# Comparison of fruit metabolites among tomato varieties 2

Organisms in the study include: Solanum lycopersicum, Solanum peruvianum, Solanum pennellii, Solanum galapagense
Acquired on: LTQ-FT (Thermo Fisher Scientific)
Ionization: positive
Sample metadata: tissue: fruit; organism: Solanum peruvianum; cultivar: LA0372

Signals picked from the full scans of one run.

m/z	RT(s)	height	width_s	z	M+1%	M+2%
561.772	1234	8.9e5	7	2	59	-
666.387	1234	7.6e5	7	1	34	-
1122.540	1234	6.4e5	7	1	57	14
235.181	1234	3.4e5	11	1	14	-
457.157	1234	1.7e5	14	-	-	-
570.286	1234	1.2e5	7	-	-	-
554.781	1240	7.6e5	7	2	57	-
652.407	1240	6.8e5	7	1	37	-
1108.560	1240	6.5e5	7	1	60	18
563.295	1240	1.1e5	7	2	57	-
554.772	1240	1.0e5	7	2	50	-
1108.518	1240	8.3e4	7	1	60	-
443.156	1240	7.3e4	7	-	-	-
560.764	1241	1.8e5	7	-	-	-
664.371	1241	1.5e5	7	-	-	-
1120.525	1241	1.2e5	7	-	-	-
461.145	1247	8.8e4	8	-	-	-
295.175	1247	7.7e4	8	-	-	-
235.181	1253	3.4e5	15	1	13	-
457.157	1255	2.0e5	16	1	20	-
570.285	1255	1.2e5	9	-	-	-
504.333	1255	1.1e5	15	-	-	-
480.745	1255	1.0e5	11	2	60	-
561.772	1257	2.4e6	7	2	54	-
1122.542	1257	2.0e6	7	1	60	19
666.388	1257	2.0e6	7	1	22	4
749.034	1257	5.5e5	7	-	-	-
749.368	1257	3.6e5	7	-	-	-
561.763	1257	3.1e5	7	2	34	-
376.040	1257	2.7e5	7	-	-	-
609.288	1257	2.5e5	11	-	-	-
1123.052	1257	1.7e5	5	-	-	-
570.788	1257	1.5e5	7	-	-	-
810.427	1257	1.3e5	9	-	-	-
960.491	1257	1.1e5	7	-	-	-
1122.497	1259	1.1e5	13	-	-	-
666.373	1259	1.0e5	9	1	24	-
606.365	1264	3.9e5	7	1	34	-
1062.517	1264	3.5e5	7	1	51	-
531.761	1264	3.4e5	7	2	55	-
463.124	1264	2.7e5	9	1	20	-
378.036	1266	3.5e5	29	1	14	4
595.167	1266	2.5e5	8	1	33	-
376.038	1278	3.7e5	35	-	-	-
675.335	1281	8.1e4	9	-	-	-
893.513	1281	7.1e4	9	-	-	-
235.181	1283	3.4e5	9	1	15	-
380.034	1283	7.8e4	15	1	25	-
505.134	1285	2.0e5	11	1	23	-
142.097	1285	8.0e4	9	-	-	-
235.181	1287	3.6e5	60	-	-	-
951.481	1287	7.2e4	9	-	-	-
1197.593	1289	1.0e5	9	1	55	-
378.035	1292	3.5e5	21	-	-	-
609.282	1292	3.2e5	51	-	-	-
380.032	1292	1.0e5	25	-	-	-
478.192	1298	9.2e4	8	-	-	-
507.150	1304	1.0e5	8	-	-	-
737.415	1306	2.1e5	6	-	-	-
774.561	1311	2.6e5	9	-	-	-
774.762	1311	1.3e5	7	-	-	-
142.098	1311	1.0e5	35	-	-	-
762.539	1311	7.8e4	11	-	-	-
774.161	1313	5.8e5	9	-	-	-
774.361	1313	5.2e5	9	-	-	-
773.961	1313	4.3e5	9	1	20	-
967.455	1313	4.1e5	9	1	10	-
967.205	1313	3.4e5	9	2	106	-
967.957	1313	2.0e5	9	-	-	-
773.762	1313	1.6e5	7	-	-	-
966.956	1313	1.4e5	7	-	-	-
782.764	1313	1.1e5	7	-	-	-
782.964	1313	1.1e5	9	-	-	-
762.525	1313	8.6e4	7	-	-	-
782.564	1313	8.6e4	7	-	-	-
782.364	1313	7.4e4	9	-	-	-
763.139	1313	7.2e4	9	-	-	-
783.164	1313	7.0e4	9	-	-	-
762.754	1315	1.9e6	9	1	4	-
762.955	1315	1.5e6	9	-	-	-
762.555	1315	1.5e6	9	1	24	-
953.196	1315	1.3e6	9	2	59	-
763.155	1315	1.1e6	9	-	-	-
952.946	1315	1.1e6	9	2	103	-
762.356	1315	8.8e5	9	1	70	-
952.697	1315	5.6e5	9	-	-	-
1032.561	1315	2.1e5	7	1	43	-
1270.608	1315	1.2e5	7	-	-	-
1270.939	1315	1.1e5	7	-	-	-
516.778	1315	8.6e4	7	-	-	-
924.924	1317	5.4e5	9	2	62	-
740.337	1317	5.2e5	9	-	-	-
235.182	1317	2.9e5	12	-	-	-
740.137	1319	6.7e5	9	-	-	-
739.937	1319	5.4e5	9	-	-	-
924.674	1319	4.9e5	9	2	97	-
740.538	1319	3.7e5	7	-	-	-
739.737	1319	2.8e5	9	1	73	-
924.425	1319	2.1e5	9	-	-	-
1092.573	1322	6.7e5	7	1	59	-
546.785	1322	5.3e5	7	2	55	-
636.414	1322	4.6e5	7	1	33	-
817.373	1322	3.8e5	9	-	-	-
817.573	1322	3.1e5	9	-	-	-
817.173	1322	3.0e5	9	-	-	-
817.773	1322	1.8e5	9	-	-	-
1021.466	1322	1.5e5	5	-	-	-
817.973	1322	1.3e5	7	-	-	-
1021.964	1322	8.1e4	7	-	-	-
546.775	1322	6.8e4	5	-	-	-
1021.216	1324	1.2e5	7	2	96	-
816.974	1324	1.2e5	11	-	-	-
805.968	1326	4.9e5	9	1	6	-
806.168	1326	4.1e5	9	-	-	-
806.369	1326	3.4e5	7	-	-	-
805.768	1326	3.3e5	9	1	23	-
1007.209	1326	2.5e5	7	1	10	-
1006.960	1326	2.2e5	7	2	83	-
805.569	1326	1.9e5	7	-	-	-
806.569	1326	1.7e5	7	-	-	-
1113.541	1327	2.7e5	7	2	126	-
1034.559	1335	3.5e6	7	1	58	19
578.407	1335	1.9e6	7	1	38	4
517.782	1335	1.8e6	7	2	53	-
526.296	1335	3.2e5	9	2	52	-
457.158	1335	3.0e5	7	1	17	-
609.286	1335	2.4e5	7	-	-	-
872.510	1335	1.4e5	7	1	31	-
436.756	1335	1.2e5	7	-	-	-
740.464	1335	9.6e4	7	-	-	-
142.098	1335	9.4e4	33	-	-	-
546.785	1338	1.1e5	7	-	-	-
1092.567	1338	9.9e4	11	1	60	-
517.135	1342	3.0e5	9	1	26	-
477.140	1342	7.3e4	8	-	-	-
235.181	1344	3.6e5	18	1	15	-
376.039	1348	3.6e5	39	-	-	-
142.097	1348	7.3e4	6	-	-	-
489.139	1350	8.5e4	8	-	-	-
330.134	1352	1.6e5	6	-	-	-
142.098	1352	7.6e4	32	-	-	-
235.180	1356	3.7e5	22	-	-	-
376.038	1358	4.0e5	10	-	-	-
378.035	1358	3.6e5	58	-	-	-
461.145	1360	1.4e5	8	-	-	-
1069.539	1364	1.1e5	10	2	141	-
376.038	1368	3.8e5	14	1	15	-
491.155	1368	9.8e4	10	1	28	-
235.181	1375	3.5e5	10	-	-	-
1136.551	1376	4.6e5	7	1	54	16
457.207	1376	3.4e5	11	1	11	-
568.779	1376	2.7e5	7	2	49	-
680.402	1376	2.5e5	7	1	37	-
688.262	1376	8.1e4	9	1	33	-
235.181	1378	3.6e5	27	1	16	-
380.033	1380	1.1e5	69	-	-	-
1085.963	1387	3.8e5	11	2	75	-
142.098	1387	1.1e5	11	-	-	-
1086.000	1389	3.4e6	11	2	72	-
1085.751	1389	2.3e6	11	2	143	-
1085.504	1389	8.4e5	11	-	-	-
1448.017	1389	3.1e5	7	1	29	-
1448.350	1389	2.1e5	7	-	-	-
1086.719	1389	1.9e5	7	-	-	-
1447.014	1389	8.0e4	7	-	-	-
1086.214	1391	3.4e5	11	-	-	-
1086.534	1391	6.8e4	11	-	-	-
235.181	1394	3.2e5	9	1	15	-
235.180	1398	3.6e5	32	1	14	-
1100.748	1400	2.1e5	10	1	6	-
142.098	1400	1.2e5	33	-	-	-
235.181	1402	3.3e5	8	-	-	-
1100.247	1402	3.3e5	10	1	19	-
1099.997	1402	2.3e5	10	2	133	-
1099.747	1402	7.8e4	10	-	-	-
679.298	1408	4.1e5	8	1	33	7
380.033	1408	1.1e5	36	-	-	-
235.181	1411	3.5e5	8	-	-	-
457.207	1411	2.0e5	8	1	22	-
142.098	1420	6.9e4	26	-	-	-
165.091	1426	1.0e5	8	-	-	-
380.032	1428	1.1e5	18	-	-	-
165.091	1430	9.4e4	6	-	-	-
235.181	1436	3.5e5	8	-	-	-
376.039	1438	3.6e5	8	1	15	-
235.180	1440	3.6e5	20	-	-	-
142.097	1440	6.8e4	18	-	-	-
1253.530	1442	7.1e4	12	2	79	-
235.180	1446	3.6e5	8	1	13	-
380.032	1448	1.1e5	24	-	-	-
330.133	1452	2.2e5	9	1	17	-
142.097	1454	6.9e4	42	-	-	-
235.180	1464	3.6e5	55	1	14	-
380.032	1466	1.1e5	36	-	-	-
1058.480	1488	1.9e5	8	1	54	-
602.332	1488	1.2e5	8	1	31	-
529.743	1488	1.1e5	8	2	42	-
224.185	1498	8.2e4	7	-	-	-
207.159	1503	9.8e4	8	1	10	-
224.186	1506	1.6e5	12	1	11	-
235.180	1520	3.5e5	46	1	13	-
235.181	1524	3.2e5	10	-	-	-
619.207	1540	8.4e4	8	-	-	-
284.128	1546	1.2e5	9	1	16	-
541.264	1551	8.0e4	8	-	-	-
380.032	1553	1.2e5	81	1	17	-
314.138	1571	3.4e5	9	1	17	-
541.264	1586	7.0e4	10	-	-	-
235.181	1588	3.2e5	8	1	16	-
235.180	1596	3.7e5	12	1	14	-
540.612	1605	7.3e4	237	-	-	-
235.181	1609	3.5e5	8	-	-	-
235.180	1617	3.7e5	31	-	-	-
235.181	1621	3.4e5	8	-	-	-
235.180	1629	3.4e5	8	1	14	-
235.180	1650	3.7e5	52	-	-	-
235.181	1656	3.3e5	8	-	-	-
235.181	1672	3.4e5	8	-	-	-
235.181	1688	3.6e5	12	1	15	-
235.180	1696	3.4e5	7	-	-	-
273.076	1699	8.4e4	9	-	-	-
235.180	1701	3.5e5	23	-	-	-
235.181	1715	3.5e5	8	-	-	-
235.180	1721	3.5e5	12	-	-	-
235.181	1731	3.4e5	10	1	16	-
235.180	1735	3.5e5	16	1	15	-
235.181	1739	3.4e5	12	1	14	-
235.180	1745	3.6e5	10	1	13	-
235.181	1763	3.5e5	10	-	-	-
235.180	1767	3.6e5	21	-	-	-
211.096	1769	6.8e4	6	-	-	-
211.096	1777	2.0e5	7	1	13	-
235.180	1787	3.8e5	18	-	-	-
625.254	1795	8.4e4	10	1	32	-
235.180	1807	4.0e5	21	-	-	-
235.180	1821	3.6e5	5	-	-	-
316.284	1821	2.4e5	9	1	17	-
235.180	1835	3.7e5	16	1	14	-
235.180	1841	3.6e5	8	1	15	-
343.295	1850	9.6e4	9	1	15	-
235.180	1868	3.9e5	30	-	-	-
235.180	1879	3.7e5	14	-	-	-
318.300	1888	9.6e5	7	-	-	-
235.180	1895	3.7e5	22	-	-	-
235.181	1920	3.8e5	8	1	16	-
380.033	1920	1.2e5	10	1	19	-
235.180	1924	3.9e5	37	1	12	-
235.181	1952	3.8e5	8	-	-	-
235.180	1957	4.0e5	18	1	16	-
228.196	1977	8.7e4	12	1	13	-
228.196	1985	8.7e4	14	1	13	-
235.181	1994	3.9e5	16	1	15	-
380.032	2001	1.3e5	127	1	16	11
235.180	2003	4.1e5	13	1	15	-
377.041	2003	7.7e4	31	-	-	-
235.180	2013	4.0e5	15	1	15	2
266.232	2022	1.2e5	15	1	12	-
249.206	2022	7.5e4	25	-	-	-
235.180	2026	3.9e5	6	-	-	-
235.181	2032	4.0e5	12	1	15	-
249.207	2036	1.1e5	12	-	-	-
235.180	2038	4.1e5	11	1	14	-
249.206	2038	1.5e5	9	1	26	-
609.270	2038	7.6e4	30	-	-	-
387.180	2045	2.3e5	8	1	19	-
404.207	2045	9.3e4	10	-	-	-
266.232	2047	5.0e5	19	1	12	-
249.206	2047	4.2e5	16	1	14	-
235.180	2047	4.1e5	19	1	13	-
380.033	2047	1.1e5	8	-	-	-
790.379	2047	8.9e4	10	1	39	13
271.188	2047	8.2e4	14	1	16	-
294.264	2047	6.9e4	21	1	15	-
249.206	2050	4.0e5	14	1	15	-
266.232	2061	1.8e5	12	-	-	-
235.180	2066	3.9e5	15	-	-	-
253.085	2067	7.3e6	12	1	15	1
505.163	2067	1.2e6	9	1	30	6
294.112	2067	8.9e4	12	-	-	-
253.082	2069	3.0e5	12	1	11	13
861.358	2069	8.6e4	12	1	44	-
304.300	2073	1.2e5	6	-	-	-
254.089	2074	5.8e5	6	-	-	-
266.232	2074	7.4e4	30	-	-	-
235.180	2081	4.0e5	13	1	17	-
253.086	2082	3.7e5	9	-	-	-
380.033	2084	1.3e5	9	1	16	12
235.181	2086	4.1e5	7	1	17	-
253.086	2095	9.6e4	38	-	-	-
235.180	2099	4.8e5	45	1	15	-
235.181	2105	4.2e5	7	-	-	-
540.612	2106	1.1e5	490	1	11	-
609.270	2108	7.6e4	11	-	-	-
235.180	2126	4.8e5	18	1	13	1
377.041	2126	7.1e4	69	-	-	-
380.033	2137	1.4e5	7	-	-	-
235.181	2140	4.2e5	11	-	-	-
379.038	2140	7.2e4	93	-	-	-
380.033	2147	1.3e5	7	1	18	-
380.032	2151	1.4e5	68	-	-	-
236.184	2163	7.1e4	23	-	-	-
235.181	2169	4.7e5	14	-	-	-
235.180	2172	4.8e5	40	-	-	-
327.008	2175	1.2e5	13	1	7	102
236.184	2180	7.2e4	33	-	-	-
377.041	2180	7.2e4	24	-	-	-
609.270	2182	7.8e4	65	-	-	-
235.180	2191	5.1e5	40	-	-	-
235.181	2194	4.5e5	7	-	-	-
376.039	2198	4.9e5	17	-	-	-
378.036	2202	4.8e5	9	-	-	-
235.181	2202	4.4e5	7	-	-	-
380.032	2215	1.5e5	41	1	15	-
235.180	2224	5.1e5	24	1	13	-
236.184	2224	7.0e4	27	-	-	-
478.293	2227	3.4e5	10	1	24	-
377.041	2227	7.8e4	34	-	-	-
379.038	2229	7.1e4	29	-	-	-
377.041	2233	7.8e4	17	-	-	-
235.180	2244	5.3e5	17	-	-	-
332.331	2245	8.5e4	6	-	-	-
377.041	2254	7.3e4	18	-	-	-
379.039	2254	7.1e4	19	-	-	-
235.180	2266	5.3e5	34	-	-	-
379.039	2266	7.2e4	13	-	-	-
478.293	2268	1.2e5	10	1	22	-
377.042	2268	7.0e4	27	-	-	-
376.038	2273	5.4e5	78	-	-	-
540.947	2275	9.6e4	713	-	-	-
236.184	2275	7.7e4	33	-	-	-
378.036	2280	4.5e5	8	-	-	-
415.211	2281	5.7e5	10	1	21	-
846.443	2281	1.6e5	10	1	47	11
1023.486	2281	1.3e5	15	1	57	18
790.243	2281	9.4e4	15	1	38	100
432.238	2283	2.0e5	12	1	23	-
235.180	2288	5.7e5	28	-	-	-
415.212	2288	1.5e5	7	-	-	-
376.038	2300	5.8e5	48	1	15	98
380.032	2300	1.8e5	61	1	14	-
235.180	2304	5.5e5	31	1	15	-
235.181	2308	5.2e5	11	1	1	-
520.340	2328	6.3e5	12	1	27	2
379.039	2331	7.1e4	14	1	9	-
377.042	2332	7.8e4	53	-	-	-
236.184	2334	7.6e4	44	-	-	-
378.036	2343	5.2e5	7	1	14	-
811.418	2343	1.1e5	1416	1	7	-
235.181	2346	5.5e5	32	-	-	-
376.038	2355	5.5e5	82	-	-	-
376.039	2360	4.5e5	7	-	-	-
380.034	2360	1.3e5	11	1	17	-
235.181	2366	5.6e5	15	-	-	-
378.036	2370	4.9e5	9	1	15	-
520.340	2378	3.6e5	12	1	24	3
377.042	2378	7.4e4	29	-	-	-
379.039	2380	7.9e4	41	-	-	-
236.184	2381	7.9e4	48	-	-	-
378.036	2385	5.2e5	7	-	-	-
376.039	2385	4.9e5	7	-	-	-
235.181	2390	5.8e5	35	-	-	-
378.035	2390	5.4e5	90	-	-	-
378.036	2394	5.5e5	7	-	-	-
454.293	2396	2.7e5	12	1	21	-
236.184	2406	7.6e4	17	-	-	-
376.038	2412	5.4e5	20	1	15	-
380.033	2416	1.6e5	124	-	-	-
378.036	2420	5.4e5	7	-	-	-
716.523	2438	7.1e5	287	-	-	-
376.038	2440	5.8e5	22	1	14	93
380.033	2440	1.4e5	11	-	-	-
236.184	2440	8.1e4	35	-	-	-
236.184	2443	7.1e4	5	-	-	-
756.555	2454	2.9e5	367	-	-	-
717.527	2454	2.9e5	282	-	-	-
716.507	2455	7.6e4	281	-	-	-
235.181	2464	5.2e5	7	1	16	-
377.042	2466	7.8e4	23	-	-	-
757.559	2471	1.2e5	364	-	-	-
236.184	2475	8.3e4	17	-	-	-
377.042	2477	7.7e4	34	1	13	-
378.036	2479	5.3e5	20	-	-	-
235.181	2486	6.2e5	95	-	-	-
376.038	2486	5.5e5	53	-	-	-
379.039	2486	7.9e4	30	-	-	-
338.342	2490	6.9e4	23	-	-	-
378.036	2496	5.6e5	8	-	-	-
540.613	2496	1.2e5	678	-	-	-
376.038	2498	5.6e5	88	-	-	-
235.181	2500	6.2e5	40	-	-	-
378.035	2500	5.9e5	49	-	-	-
236.184	2505	8.0e4	13	-	-	-
378.036	2509	5.3e5	7	1	1	-
377.042	2513	8.3e4	22	-	-	-
377.042	2524	7.7e4	9	-	-	-
236.184	2524	7.6e4	13	-	-	-
236.184	2530	8.0e4	34	-	-	-
377.042	2534	8.2e4	34	-	-	-
378.035	2539	5.6e5	49	-	-	-
592.450	2549	1.2e5	9	1	33	-
